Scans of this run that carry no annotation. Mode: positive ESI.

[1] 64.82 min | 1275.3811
667.6696 | 48 / 959.8865 | 52 /
1020.8197 | 46 / 1148.9645 | 52 /
1188.1998 | 100 / 1213.3134 | 70 /
1216.2773 | 56 / 1243.9666 | 47 /
1258.0764 | 84 / 1259.0271 | 58

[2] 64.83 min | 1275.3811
698.7051 | 34 / 822.6714 | 47 /
993.0549 | 35 / 1024.8317 | 30 /
1078.2870 | 35 / 1112.9691 | 38 /
1187.1586 | 100 / 1215.0660 | 52 /
1257.0885 | 54 / 1258.0895 | 62

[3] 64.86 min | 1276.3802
918.1150 | 47 / 1060.0306 | 59 /
1086.1399 | 54 / 1092.2631 | 66 /
1102.1180 | 56 / 1188.4535 | 74 /
1190.1318 | 74 / 1235.1161 | 47 /
1260.3988 | 100 / 1261.4650 | 94

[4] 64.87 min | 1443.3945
429.1498 | 35 / 843.6610 | 38 /
851.3545 | 52 / 853.4762 | 40 /
869.4812 | 71 / 870.5366 | 34 /
871.5237 | 87 / 897.5083 | 45 /
1408.7245 | 35 / 1409.4215 | 100

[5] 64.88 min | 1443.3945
429.1202 | 32 / 825.4108 | 30 /
843.5042 | 44 / 851.4375 | 64 /
853.5181 | 50 / 869.4686 | 100 /
871.4658 | 93 / 879.4128 | 31 /
897.4922 | 54 / 1408.3204 | 62

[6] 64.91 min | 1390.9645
686.6854 | 28 / 799.4547 | 55 /
817.5293 | 47 / 871.6246 | 100 /
879.8934 | 29 / 1317.9349 | 33 /
1328.3380 | 32 / 1347.3292 | 55 /
1372.7596 | 45 / 1373.4696 | 27

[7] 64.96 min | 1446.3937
599.5634 | 38 / 845.5743 | 36 /
847.5079 | 79 / 849.5410 | 61 /
853.4712 | 38 / 871.4718 | 83 /
872.5443 | 72 / 873.4946 | 100 /
899.5001 | 36 / 1411.3788 | 78

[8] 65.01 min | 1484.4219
858.7106 | 44 / 883.5728 | 100 /
896.5074 | 51 / 909.5669 | 49 /
910.3949 | 36 / 1387.7863 | 34 /
1422.3846 | 46 / 1441.6490 | 48 /
1449.9766 | 34 / 1466.2422 | 41

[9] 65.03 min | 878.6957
183.9388 | 100 / 592.5344 | 3 /
695.7470 | 3 / 737.6787 | 43 /
817.8199 | 4 / 818.6596 | 41 /
819.6514 | 33

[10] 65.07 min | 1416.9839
817.5746 | 41 / 825.5861 | 39 /
843.5579 | 100 / 853.4741 | 60 /
869.4918 | 27 / 871.5151 | 79 /
879.5592 | 25 / 897.6290 | 35 /
1163.6852 | 25 / 1276.1322 | 22

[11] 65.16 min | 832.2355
147.0655 | 13 / 149.0447 | 25 /
221.0842 | 49 / 281.0508 | 51 /
285.0094 | 15 / 299.0612 | 25 /
341.0174 | 29 / 355.0694 | 100 /
400.9839 | 13 / 415.0363 | 25

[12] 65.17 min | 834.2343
147.0654 | 21 / 149.0446 | 43 /
221.0841 | 71 / 281.0506 | 61 /
283.0478 | 23 / 299.0610 | 30 /
341.0169 | 30 / 355.0692 | 100 /
356.0699 | 52 / 357.0670 | 67

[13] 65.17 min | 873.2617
183.9853 | 100 / 185.0686 | 15 /
529.3939 | 12 / 599.6437 | 53 /
687.7137 | 62 / 688.7718 | 30 /
813.7432 | 71 / 814.6606 | 61 /
855.0027 | 25 / 855.7145 | 16

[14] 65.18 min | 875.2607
600.8279 | 7 / 601.5937 | 22 /
689.6584 | 31 / 690.6902 | 18 /
733.6710 | 9 / 751.7168 | 5 /
815.5938 | 100 / 816.6964 | 44 /
831.6978 | 12 / 857.8848 | 5

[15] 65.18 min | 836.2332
147.0653 | 49 / 149.0446 | 100 /
221.0840 | 98 / 223.0803 | 59 /
281.0504 | 80 / 282.0511 | 51 /
283.0478 | 83 / 343.0149 | 53 /
355.0687 | 47 / 357.0669 | 83

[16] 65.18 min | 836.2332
281.0660 | 16 / 282.0578 | 12 /
283.0302 | 19 / 355.1153 | 49 /
356.1096 | 47 / 357.0861 | 100 /
358.0809 | 36 / 359.0921 | 29 /
505.1684 | 16 / 792.7065 | 14

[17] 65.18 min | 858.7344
164.0081 | 4 / 184.0729 | 100 /
185.0767 | 8 / 186.0777 | 5 /
294.3148 | 4 / 312.3262 | 6 /
385.2720 | 3 / 678.6732 | 44 /
717.6064 | 4 / 815.5945 | 4

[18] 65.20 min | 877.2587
146.9815 | 20 / 184.0728 | 100 /
185.0778 | 4 / 671.6332 | 11 /
672.6401 | 5 / 693.6149 | 8 /
694.6185 | 3 / 736.6207 | 3 /
817.6082 | 22 / 818.6099 | 12

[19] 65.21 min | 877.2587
184.0665 | 7 / 671.7830 | 5 /
735.8167 | 9 / 736.8765 | 3 /
817.6365 | 100 / 818.6445 | 61 /
833.7012 | 7

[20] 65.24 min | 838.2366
149.0447 | 41 / 221.0841 | 48 /
223.0805 | 50 / 283.0479 | 57 /
343.0147 | 34 / 356.0698 | 36 /
357.0671 | 100 / 358.0674 | 66 /
359.0647 | 64 / 655.6197 | 74

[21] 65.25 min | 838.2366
283.0359 | 24 / 355.1034 | 24 /
356.1310 | 35 / 357.1003 | 89 /
358.0793 | 63 / 359.0771 | 66 /
360.0955 | 21 / 507.1798 | 17 /
778.7154 | 100 / 779.6710 | 64

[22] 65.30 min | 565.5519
141.0772 | 21 / 155.1052 | 25 /
169.1161 | 27 / 183.1540 | 26 /
197.1647 | 19 / 239.2179 | 20 /
253.2657 | 46 / 291.3273 | 43 /
297.2877 | 46 / 309.3166 | 100

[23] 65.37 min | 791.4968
184.0131 | 28 / 321.9832 | 21 /
417.4577 | 53 / 435.4783 | 100 /
605.6810 | 15 / 606.6577 | 82 /
649.7319 | 28 / 650.7231 | 16 /
667.6993 | 12 / 774.2943 | 20

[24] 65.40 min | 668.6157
266.2838 | 22 / 284.2943 | 31 /
384.3828 | 10 / 632.6326 | 10 /
650.6436 | 100 / 651.6486 | 12

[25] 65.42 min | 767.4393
375.3970 | 39 / 393.3936 | 100 /
620.6656 | 25 / 626.6330 | 39 /
647.7076 | 47 / 669.5893 | 86 /
707.5317 | 63 / 708.6215 | 52 /
749.7396 | 28 / 750.4597 | 29

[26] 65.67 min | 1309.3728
355.1872 | 18 / 429.1948 | 17 /
431.1796 | 13 / 503.0839 | 17 /
504.1089 | 18 / 505.0281 | 9 /
1261.2167 | 100 / 1273.8726 | 14 /
1274.7552 | 10 / 1275.4736 | 13

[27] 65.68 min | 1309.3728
281.1293 | 18 / 355.1660 | 42 /
356.1401 | 15 / 429.0929 | 49 /
430.1702 | 24 / 503.1016 | 31 /
504.2336 | 20 / 1259.1187 | 34 /
1260.2631 | 100 / 1274.3506 | 34

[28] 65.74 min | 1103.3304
163.0602 | 6 / 207.0682 | 6 /
223.0632 | 5 / 237.0786 | 100 /
238.0791 | 36 / 239.0751 | 23 /
240.0762 | 3 / 311.0971 | 5

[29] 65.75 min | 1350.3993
726.4954 | 37 / 1014.0526 | 31 /
1071.0476 | 31 / 1095.8883 | 52 /
1197.9606 | 37 / 1261.2328 | 44 /
1291.1515 | 36 / 1291.9712 | 95 /
1333.2272 | 100 / 1334.3535 | 88

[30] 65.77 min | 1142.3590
490.3918 | 17 / 498.2967 | 100 /
546.5787 | 54 / 574.5732 | 18 /
583.7175 | 17 / 627.7762 | 45 /
942.0911 | 18 / 1014.2636 | 21 /
1065.1074 | 29 / 1116.1191 | 87

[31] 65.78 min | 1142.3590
490.3027 | 85 / 534.5202 | 59 /
556.6064 | 64 / 566.3522 | 68 /
744.7529 | 84 / 815.9692 | 58 /
1026.6836 | 91 / 1085.2648 | 100 /
1123.9099 | 100 / 1124.8649 | 77

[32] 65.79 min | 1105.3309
163.0603 | 7 / 207.0683 | 5 /
223.0637 | 7 / 237.0789 | 100 /
238.0793 | 52 / 239.0754 | 52 /
240.0767 | 13 / 311.0973 | 5 /
312.0990 | 3 / 313.0952 | 5

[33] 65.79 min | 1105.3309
1054.8273 | 5 / 1056.2297 | 100

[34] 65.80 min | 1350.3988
320.2046 | 35 / 530.4877 | 37 /
640.6906 | 33 / 964.8034 | 35 /
991.9200 | 38 / 1093.9186 | 37 /
1171.0748 | 39 / 1199.9952 | 40 /
1291.0608 | 100 / 1332.1447 | 63

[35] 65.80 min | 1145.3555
429.0702 | 32 / 507.3306 | 32 /
535.5709 | 36 / 541.2375 | 41 /
664.5432 | 34 / 679.5158 | 29 /
1057.9343 | 65 / 1106.4154 | 25 /
1126.9408 | 100 / 1128.0084 | 41

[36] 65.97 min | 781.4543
340.0188 | 19 / 389.4225 | 41 /
407.4455 | 100 / 764.3698 | 21

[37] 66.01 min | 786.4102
184.0283 | 60 / 339.3663 | 10 /
364.3037 | 12 / 392.3339 | 100 /
395.4171 | 30 / 420.3864 | 17 /
448.4170 | 59 / 474.4534 | 14 /
476.5410 | 7 / 768.7628 | 32

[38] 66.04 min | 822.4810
184.0222 | 100 / 462.4916 | 5 /
521.6269 | 4 / 681.7811 | 11 /
724.7433 | 8 / 762.7758 | 6 /
763.6663 | 69 / 779.6995 | 33 /
804.6646 | 18 / 805.8253 | 6

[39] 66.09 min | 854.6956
184.0379 | 100 / 712.7681 | 6 /
713.7586 | 11 / 794.7646 | 6 /
795.7486 | 8 / 810.7458 | 15 /
811.7202 | 15

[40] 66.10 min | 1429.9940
602.6610 | 3 / 603.6478 | 4 /
906.0206 | 9 / 906.7834 | 9 /
1309.1598 | 12 / 1396.1729 | 11 /
1397.1006 | 100 / 1398.1018 | 4 /
1411.3927 | 4 / 1412.2776 | 5

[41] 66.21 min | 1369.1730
1248.4712 | 3 / 1249.1669 | 19 /
1336.4958 | 19 / 1337.2117 | 100 /
1353.1138 | 5

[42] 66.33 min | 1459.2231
853.4993 | 46 / 857.6372 | 30 /
867.5753 | 67 / 871.5747 | 100 /
879.6028 | 21 / 885.5809 | 92 /
897.5762 | 18 / 899.5492 | 21 /
1323.2343 | 28 / 1411.1890 | 29

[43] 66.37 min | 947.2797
864.9441 | 35 / 865.8159 | 98 /
886.6640 | 25 / 887.8821 | 52 /
888.8649 | 16 / 889.9128 | 15 /
910.8068 | 15 / 911.9985 | 13 /
928.8924 | 100 / 929.8855 | 92

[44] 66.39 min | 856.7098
183.9898 | 100 / 715.7145 | 23 /
838.8544 | 3

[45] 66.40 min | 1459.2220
1234.1034 | 14 / 1247.9526 | 27 /
1321.1935 | 9 / 1322.1234 | 42 /
1335.0159 | 9 / 1336.1102 | 100 /
1352.2109 | 17 / 1410.1550 | 48 /
1424.1925 | 13 / 1426.0516 | 15

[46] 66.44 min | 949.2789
429.4232 | 55 / 550.5657 | 52 /
809.9031 | 51 / 813.9962 | 54 /
865.9092 | 89 / 866.8463 | 99 /
886.0620 | 56 / 887.8836 | 58 /
932.1411 | 100 / 940.8668 | 51

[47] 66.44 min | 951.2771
306.1668 | 25 / 827.7734 | 21 /
865.8832 | 100 / 866.7758 | 59 /
890.8777 | 22 / 892.6793 | 22 /
932.3084 | 25 / 933.2642 | 60 /
933.9719 | 26 / 941.8049 | 33

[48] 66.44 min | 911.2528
149.0447 | 67 / 221.0841 | 98 /
223.0805 | 64 / 283.0478 | 55 /
342.0177 | 62 / 343.0150 | 98 /
344.0154 | 63 / 356.0699 | 66 /
357.0672 | 100 / 358.0674 | 69

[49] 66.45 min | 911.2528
343.0632 | 30 / 355.1345 | 28 /
356.1425 | 33 / 357.1288 | 52 /
358.1360 | 37 / 429.2038 | 35 /
430.1927 | 54 / 431.1698 | 100 /
432.1413 | 91 / 433.1316 | 52

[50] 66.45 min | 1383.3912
341.0374 | 19 / 355.1320 | 26 /
356.2274 | 13 / 429.1002 | 34 /
430.1059 | 19 / 431.2057 | 11 /
503.1862 | 29 / 1333.9858 | 31 /
1335.2268 | 100 / 1349.3749 | 28

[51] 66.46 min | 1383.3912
340.9982 | 18 / 355.0214 | 44 /
429.1204 | 56 / 430.1066 | 25 /
503.1377 | 31 / 504.1104 | 15 /
1318.2137 | 11 / 1333.1385 | 13 /
1334.0704 | 100 / 1348.3800 | 20

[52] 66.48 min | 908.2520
149.0445 | 56 / 221.0839 | 100 /
281.0503 | 72 / 341.0168 | 94 /
342.0178 | 40 / 343.0146 | 46 /
355.0689 | 100 / 356.0699 | 45 /
357.0669 | 59 / 359.0276 | 46

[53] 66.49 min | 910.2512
149.0446 | 65 / 221.0838 | 100 /
281.0505 | 55 / 283.0475 | 47 /
341.0166 | 66 / 342.0173 | 55 /
343.0148 | 87 / 355.0690 | 72 /
356.0695 | 65 / 357.0668 | 99

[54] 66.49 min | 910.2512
343.0284 | 27 / 355.0862 | 34 /
356.1035 | 30 / 357.1181 | 58 /
358.1007 | 17 / 429.1326 | 44 /
430.1435 | 48 / 431.1261 | 100 /
432.1091 | 50 / 433.0972 | 39

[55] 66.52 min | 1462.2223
587.5240 | 61 / 861.5808 | 100 /
863.6688 | 37 / 873.5808 | 51 /
875.5802 | 94 / 887.5688 | 31 /
1251.1156 | 33 / 1325.1106 | 73 /
1339.1155 | 57 / 1413.0875 | 62

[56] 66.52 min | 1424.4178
95.0850 | 4 / 109.1006 | 3 /
256.9581 | 11 / 265.2526 | 6 /
274.9683 | 100 / 549.4866 | 21 /
575.5019 | 31 / 576.5058 | 6 /
577.5164 | 28 / 603.5334 | 19

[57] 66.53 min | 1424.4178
549.5265 | 21 / 575.5585 | 34 /
577.5432 | 32 / 603.5339 | 22 /
823.4709 | 63 / 849.4614 | 100 /
850.5338 | 45 / 851.5135 | 99 /
852.4949 | 22 / 877.5087 | 69

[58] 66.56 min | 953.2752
129.1340 | 39 / 237.0776 | 81 /
302.0377 | 41 / 306.0060 | 100 /
376.9607 | 43 / 421.7246 | 44 /
594.6663 | 41 / 711.6731 | 42 /
769.6454 | 58 / 889.3935 | 40

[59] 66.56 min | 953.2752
548.5106 | 22 / 574.5381 | 25 /
867.7379 | 31 / 892.5040 | 24 /
893.6951 | 100 / 894.7886 | 68 /
904.3847 | 43 / 917.9255 | 36 /
934.9391 | 47 / 935.8715 | 100

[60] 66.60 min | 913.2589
343.0323 | 31 / 344.0276 | 27 /
357.0921 | 55 / 358.1096 | 50 /
359.1512 | 49 / 431.1192 | 74 /
432.1318 | 98 / 433.1163 | 100 /
434.1098 | 72 / 896.1035 | 40

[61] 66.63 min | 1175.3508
163.0591 | 3 / 207.0682 | 4 /
223.0626 | 5 / 237.0787 | 100 /
238.0791 | 18 / 239.0754 | 13 /
311.0933 | 4

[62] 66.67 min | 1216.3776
625.9016 | 33 / 634.7113 | 86 /
635.5797 | 46 / 831.9857 | 38 /
1011.1785 | 34 / 1020.4921 | 54 /
1157.4457 | 100 / 1187.7673 | 46 /
1199.2101 | 45 / 1200.2212 | 69

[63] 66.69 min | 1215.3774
571.5900 | 44 / 608.2647 | 56 /
612.5281 | 35 / 629.4208 | 43 /
655.7223 | 47 / 681.5239 | 35 /
933.7674 | 37 / 1177.5350 | 37 /
1198.5387 | 100 / 1199.3372 | 52

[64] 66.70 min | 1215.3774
612.4916 | 27 / 628.8303 | 27 /
629.5047 | 47 / 633.6285 | 27 /
654.5224 | 41 / 876.6634 | 25 /
1155.2589 | 62 / 1157.1777 | 63 /
1197.0404 | 100 / 1198.2520 | 83

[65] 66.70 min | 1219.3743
592.5901 | 73 / 825.5242 | 41 /
863.9703 | 37 / 881.5737 | 48 /
1065.5504 | 64 / 1130.9519 | 54 /
1183.1381 | 51 / 1201.2274 | 100 /
1202.0530 | 75 / 1202.8378 | 36

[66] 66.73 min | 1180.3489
1130.0796 | 8 / 1131.2284 | 86 /
1180.3407 | 100

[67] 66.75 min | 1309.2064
1100.1008 | 7 / 1114.0249 | 4 /
1187.1785 | 6 / 1188.1301 | 28 /
1275.2621 | 13 / 1276.1462 | 100 /
1292.2104 | 13

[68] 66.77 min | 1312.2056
1103.0133 | 4 / 1117.1702 | 4 /
1189.2753 | 3 / 1190.2468 | 5 /
1191.1449 | 24 / 1279.1125 | 100 /
1279.9611 | 3 / 1294.6326 | 6 /
1295.2697 | 10

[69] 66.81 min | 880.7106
183.9882 | 66 / 739.7042 | 6 /
819.6832 | 7 / 820.7039 | 100 /
821.6790 | 59 / 862.8736 | 3

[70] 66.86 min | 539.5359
254.2840 | 10 / 282.3146 | 100 /
283.3180 | 30 / 286.3099 | 8 /
296.3303 | 100 / 297.3334 | 33 /
300.3255 | 11 / 324.3608 | 7 /
520.5806 | 39 / 521.5826 | 30

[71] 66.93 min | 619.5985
135.0110 | 6 / 149.0257 | 7 /
163.0403 | 5 / 219.1981 | 6 /
297.2918 | 7 / 345.3624 | 48 /
363.3773 | 100 / 373.4075 | 9 /
391.4096 | 17 / 601.6187 | 9

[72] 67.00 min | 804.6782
184.0216 | 100 / 184.9009 | 4 /
605.6312 | 15

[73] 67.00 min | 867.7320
120.9659 | 4 / 124.9994 | 5 /
146.9815 | 51 / 184.0729 | 100 /
185.0765 | 8 / 207.9973 | 5 /
662.6816 | 13 / 684.6599 | 64 /
808.6453 | 7

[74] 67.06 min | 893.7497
113.0389 | 3 / 116.9696 | 4 /
146.9815 | 9 / 184.0728 | 100 /
185.0775 | 7 / 220.0900 | 3 /
315.0054 | 4 / 454.4024 | 3 /
729.4888 | 4 / 803.6805 | 3

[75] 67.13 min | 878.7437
579.5803 | 69 / 603.6387 | 100 /
819.7569 | 60 / 861.7127 | 9

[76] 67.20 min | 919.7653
146.9814 | 22 / 184.0728 | 100 /
185.0759 | 6 / 639.1409 | 16 /
715.6556 | 9 / 731.8716 | 4 /
737.6399 | 21 / 780.0832 | 4 /
832.5836 | 7 / 861.6357 | 4

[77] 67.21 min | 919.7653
637.3057 | 23 / 639.2491 | 58 /
647.8257 | 21 / 858.9250 | 24 /
859.7872 | 100 / 860.8542 | 75 /
861.8422 | 59 / 900.9550 | 35 /
901.8512 | 62 / 902.8094 | 39

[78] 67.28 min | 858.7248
183.9967 | 100 / 185.0164 | 23 /
186.0286 | 7 / 281.1757 | 7 /
575.5760 | 8 / 599.6374 | 5 /
601.5784 | 11 / 602.5721 | 8 /
717.7817 | 12 / 840.9268 | 7

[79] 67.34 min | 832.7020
183.9948 | 100 / 185.0092 | 21 /
185.9773 | 8 / 280.9859 | 5 /
355.0646 | 18 / 503.1400 | 4 /
691.7128 | 18 / 773.7469 | 4 /
814.8934 | 5

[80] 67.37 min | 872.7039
183.9747 | 100 / 608.5603 | 3 /
687.7714 | 15 / 812.8959 | 4 /
813.7436 | 5 / 853.9379 | 4 /
854.9313 | 10 / 855.8430 | 3

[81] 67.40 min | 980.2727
147.0653 | 28 / 149.0445 | 52 /
221.0838 | 84 / 225.0423 | 34 /
281.0503 | 100 / 299.0607 | 43 /
341.0168 | 86 / 355.0688 | 75 /
359.0276 | 44 / 415.0357 | 36

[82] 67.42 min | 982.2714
147.0653 | 41 / 149.0444 | 69 /
221.0838 | 100 / 225.0422 | 42 /
281.0501 | 100 / 299.0606 | 46 /
341.0166 | 80 / 342.0175 | 37 /
355.0688 | 71 / 359.0276 | 39

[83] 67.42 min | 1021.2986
585.6985 | 33 / 613.6442 | 63 /
658.7582 | 31 / 660.7917 | 29 /
681.6736 | 33 / 751.7932 | 42 /
961.0289 | 79 / 961.8676 | 59 /
962.6649 | 37 / 1003.8986 | 100

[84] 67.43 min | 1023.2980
627.3400 | 30 / 774.4329 | 38 /
778.9602 | 50 / 861.8494 | 34 /
935.0085 | 49 / 938.5460 | 71 /
963.9064 | 100 / 978.1343 | 40 /
991.1957 | 41 / 1005.4659 | 76

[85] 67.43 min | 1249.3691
163.0598 | 5 / 207.0681 | 10 /
223.0630 | 12 / 225.0409 | 4 /
237.0787 | 100 / 238.0794 | 23 /
239.0754 | 13 / 311.1001 | 4

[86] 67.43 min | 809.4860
339.9665 | 18 / 417.4304 | 56 /
434.8542 | 9 / 435.4831 | 100 /
792.2822 | 16

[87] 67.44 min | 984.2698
147.0651 | 48 / 149.0445 | 74 /
221.0839 | 100 / 281.0503 | 90 /
283.0477 | 68 / 341.0164 | 72 /
342.0174 | 52 / 343.0142 | 70 /
356.0697 | 48 / 357.0672 | 65

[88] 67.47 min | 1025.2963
415.2040 | 51 / 433.4822 | 49 /
434.3425 | 33 / 628.2640 | 43 /
806.6495 | 34 / 867.7760 | 44 /
893.8707 | 29 / 964.0309 | 61 /
966.2061 | 49 / 1008.0969 | 100

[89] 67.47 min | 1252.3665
207.0654 | 7 / 223.0641 | 11 /
237.0786 | 100 / 238.0789 | 37 /
239.0740 | 22 / 240.0732 | 6 /
407.4323 | 5 / 599.3981 | 6 /
658.5245 | 5 / 906.7476 | 6

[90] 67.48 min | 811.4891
339.9826 | 25 / 419.4877 | 49 /
435.5100 | 100 / 436.5170 | 90 /
437.4993 | 81 / 751.5955 | 61 /
752.6474 | 33 / 792.9749 | 16 /
793.7756 | 25 / 794.5389 | 31

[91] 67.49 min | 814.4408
184.0729 | 100 / 185.0768 | 4 /
207.9978 | 4 / 339.2887 | 49 /
392.2905 | 4 / 395.3508 | 9 /
423.3825 | 23 / 451.4128 | 7 /
476.3841 | 7 / 814.4439 | 45

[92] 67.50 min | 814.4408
183.9928 | 25 / 339.3170 | 13 /
364.2880 | 10 / 392.3254 | 42 /
420.3561 | 16 / 423.4200 | 13 /
448.3751 | 10 / 476.4050 | 100 /
629.6216 | 10 / 796.7460 | 25

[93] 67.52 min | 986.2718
281.0573 | 12 / 283.0503 | 18 /
357.1031 | 12 / 431.1625 | 22 /
432.1480 | 19 / 433.1342 | 17 /
505.2006 | 14 / 506.2128 | 13 /
507.1814 | 15 / 986.2704 | 100

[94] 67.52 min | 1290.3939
569.7219 | 29 / 585.6030 | 37 /
680.6515 | 54 / 898.8864 | 31 /
981.1248 | 36 / 1000.8238 | 33 /
1230.9508 | 39 / 1273.1467 | 77 /
1274.1042 | 90 / 1281.0571 | 100

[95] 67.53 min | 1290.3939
614.5809 | 12 / 628.8701 | 14 /
649.5887 | 12 / 978.9333 | 12 /
1184.1360 | 13 / 1230.2424 | 14 /
1230.9811 | 12 / 1272.4104 | 48 /
1273.2487 | 43 / 1290.4009 | 100

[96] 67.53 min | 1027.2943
237.0698 | 19 / 416.2792 | 22 /
939.1276 | 26 / 942.7573 | 24 /
967.3286 | 45 / 968.1454 | 31 /
978.4385 | 72 / 992.1381 | 26 /
1009.0565 | 100 / 1010.0513 | 94

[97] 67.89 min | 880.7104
183.9757 | 55 / 739.6991 | 9 /
819.7763 | 8 / 820.7089 | 100 /
821.6773 | 88 / 837.6450 | 19 /
862.9241 | 6 / 863.8532 | 4

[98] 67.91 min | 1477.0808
601.5350 | 33 / 602.5419 | 36 /
873.4939 | 16 / 874.5525 | 25 /
875.5242 | 100 / 876.5195 | 98 /
877.4889 | 10 / 878.6046 | 10 /
899.5875 | 10 / 900.5287 | 14

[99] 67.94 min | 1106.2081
296.3309 | 6 / 297.3341 | 4 /
552.6077 | 56 / 553.6104 | 100 /
554.6129 | 49 / 555.6151 | 6

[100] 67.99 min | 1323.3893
149.0441 | 3 / 163.0603 | 5 /
207.0680 | 12 / 223.0632 | 11 /
225.0418 | 4 / 237.0787 | 100 /
238.0792 | 21 / 239.0753 | 11 /
281.0491 | 3 / 311.0988 | 3

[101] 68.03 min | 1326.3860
163.0600 | 5 / 207.0679 | 10 /
221.0847 | 3 / 223.0631 | 8 /
225.0449 | 3 / 237.0787 | 100 /
238.0790 | 31 / 239.0755 | 27 /
311.0949 | 4

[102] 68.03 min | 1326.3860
1055.3522 | 5 / 1276.3523 | 19 /
1277.3606 | 100

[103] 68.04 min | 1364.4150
908.8489 | 32 / 915.8694 | 39 /
1177.1328 | 49 / 1259.4468 | 51 /
1277.5990 | 41 / 1306.1079 | 36 /
1322.3892 | 33 / 1326.7754 | 89 /
1347.2338 | 100 / 1348.4609 | 39

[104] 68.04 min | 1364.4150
812.6558 | 91 / 844.7594 | 81 /
1104.0975 | 48 / 1136.2509 | 64 /
1275.4496 | 45 / 1277.7737 | 47 /
1308.6046 | 100 / 1321.8722 | 77 /
1346.0688 | 87 / 1347.6949 | 94

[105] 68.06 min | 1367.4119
376.9890 | 54 / 670.1136 | 54 /
815.0028 | 65 / 815.8197 | 54 /
1012.0209 | 46 / 1279.1790 | 40 /
1307.4607 | 100 / 1331.2559 | 47 /
1349.1578 | 70 / 1350.0529 | 48

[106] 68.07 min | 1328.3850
207.0681 | 9 / 223.0644 | 10 /
237.0787 | 100 / 238.0792 | 52 /
239.0753 | 57 / 240.0766 | 13 /
294.9749 | 8 / 535.5244 | 8 /
696.9274 | 8 / 876.6296 | 8

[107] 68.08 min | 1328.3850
1057.3840 | 3 / 1278.0265 | 3 /
1279.2512 | 100

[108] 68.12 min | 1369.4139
816.8246 | 47 / 817.8451 | 73 /
1262.1250 | 35 / 1281.2057 | 42 /
1309.1185 | 59 / 1334.2598 | 36 /
1335.9049 | 63 / 1350.5039 | 47 /
1351.3898 | 100 / 1352.2600 | 38

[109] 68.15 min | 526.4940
507.7197 | 73 / 508.5435 | 74 /
509.4105 | 100

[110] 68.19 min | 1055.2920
147.0654 | 39 / 149.0446 | 63 /
221.0841 | 100 / 225.0425 | 40 /
281.0506 | 97 / 299.0611 | 45 /
341.0171 | 61 / 355.0692 | 86 /
356.0695 | 38 / 357.0673 | 33

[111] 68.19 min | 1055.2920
147.0653 | 34 / 149.0446 | 62 /
221.0840 | 100 / 225.0424 | 41 /
281.0505 | 93 / 299.0609 | 47 /
341.0171 | 67 / 355.0690 | 100 /
356.0698 | 48 / 359.0277 | 33

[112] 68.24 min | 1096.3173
390.1656 | 71 / 490.8159 | 74 /
512.3996 | 58 / 533.8627 | 45 /
798.5103 | 46 / 1035.9800 | 100 /
1054.9725 | 51 / 1061.2942 | 49 /
1078.2948 | 47 / 1084.9592 | 47

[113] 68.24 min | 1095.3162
490.3794 | 21 / 599.3688 | 22 /
801.8915 | 21 / 901.4725 | 19 /
1035.2709 | 44 / 1036.8315 | 31 /
1051.1550 | 35 / 1059.1497 | 34 /
1076.9987 | 100 / 1078.0472 | 67

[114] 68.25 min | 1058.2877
147.0654 | 41 / 149.0446 | 68 /
221.0840 | 100 / 281.0506 | 71 /
283.0479 | 51 / 341.0165 | 45 /
343.0147 | 43 / 355.0690 | 63 /
356.0694 | 44 / 357.0668 | 63

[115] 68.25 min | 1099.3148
392.3577 | 33 / 484.4269 | 59 /
625.7814 | 32 / 983.3506 | 45 /
997.4506 | 45 / 1037.0605 | 39 /
1039.0267 | 55 / 1051.1702 | 32 /
1067.2200 | 31 / 1082.1133 | 100

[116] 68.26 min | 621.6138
155.1083 | 41 / 169.0654 | 41 /
183.1450 | 42 / 211.1743 | 37 /
225.1955 | 54 / 239.2048 | 56 /
297.2602 | 67 / 309.2897 | 78 /
347.3878 | 97 / 365.3680 | 100

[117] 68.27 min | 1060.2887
147.0653 | 52 / 149.0447 | 78 /
221.0841 | 100 / 223.0805 | 67 /
281.0509 | 79 / 283.0480 | 88 /
343.0154 | 69 / 355.0694 | 60 /
356.0701 | 59 / 357.0671 | 91

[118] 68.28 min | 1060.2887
283.0491 | 44 / 355.1017 | 56 /
356.1088 | 51 / 357.1201 | 100 /
358.0971 | 54 / 359.1222 | 41 /
431.1430 | 41 / 432.2147 | 36 /
505.1716 | 35 / 506.1577 | 35

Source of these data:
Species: Homo sapiens
Mass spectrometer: LTQ Orbitrap Velos
Treatment: MERS-CoV delta35 mutant infection
Time: 3 hours
Material: Calu-3 2B4 cells
Method: lipidomics, positive mode
Project: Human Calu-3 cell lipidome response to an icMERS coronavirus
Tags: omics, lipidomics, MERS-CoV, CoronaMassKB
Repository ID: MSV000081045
